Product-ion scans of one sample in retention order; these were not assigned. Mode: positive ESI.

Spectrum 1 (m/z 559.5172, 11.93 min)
strong (>30%): 559.5180
weak (<5%): 558.4898 558.5490 559.3882

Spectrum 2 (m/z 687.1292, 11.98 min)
strong (>30%): 685.4348 687.1350
weak (<5%): 616.4957

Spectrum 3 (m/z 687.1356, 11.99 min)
strong (>30%): 685.4365 687.1342
medium (5-30%): 339.2872
weak (<5%): 371.2470 615.5038 617.5024 684.4052

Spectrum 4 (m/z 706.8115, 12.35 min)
strong (>30%): 184.0715 706.8168
medium (5-30%): 351.2292

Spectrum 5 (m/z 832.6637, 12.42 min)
strong (>30%): 832.6631
weak (<5%): 832.4456

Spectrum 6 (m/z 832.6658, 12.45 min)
strong (>30%): 832.6638
weak (<5%): 184.0704

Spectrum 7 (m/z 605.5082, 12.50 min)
strong (>30%): 605.5107
medium (5-30%): 222.2208 603.4193
weak (<5%): 282.3160

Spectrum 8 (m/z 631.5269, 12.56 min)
strong (>30%): 631.5262
weak (<5%): 250.2518 268.2603 628.5613 629.5658

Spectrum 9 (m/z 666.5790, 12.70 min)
strong (>30%): 666.5804
weak (<5%): 666.4303

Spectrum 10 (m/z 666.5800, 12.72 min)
strong (>30%): 666.5789
weak (<5%): 311.2978

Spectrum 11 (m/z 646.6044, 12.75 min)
strong (>30%): 260.2359
medium (5-30%): 109.1008 243.2082 261.2391 278.2473 279.2471 366.3721 462.4327 608.5764 626.5867 627.5873
weak (<5%): 95.0842 96.0818 105.0697 117.0672 244.2140 262.2387 349.3444

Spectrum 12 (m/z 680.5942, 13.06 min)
strong (>30%): 680.5947
medium (5-30%): 184.0722
weak (<5%): 677.4130 678.4081

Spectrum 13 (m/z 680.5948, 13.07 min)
strong (>30%): 680.5949
medium (5-30%): 184.0728
weak (<5%): 677.4114 677.5579 678.4084 678.5333

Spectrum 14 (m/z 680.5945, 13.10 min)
strong (>30%): 680.5952
medium (5-30%): 184.0718
weak (<5%): 185.0767 678.5094

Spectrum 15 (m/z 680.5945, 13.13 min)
strong (>30%): 680.5942
medium (5-30%): 184.0726
weak (<5%): 185.0777 678.5049

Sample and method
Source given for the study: food metagenome
Acquired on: maXis
Method: dilution 1x
Material: xs trout 15
Study: GFOP - subsets - Qemistree
Repository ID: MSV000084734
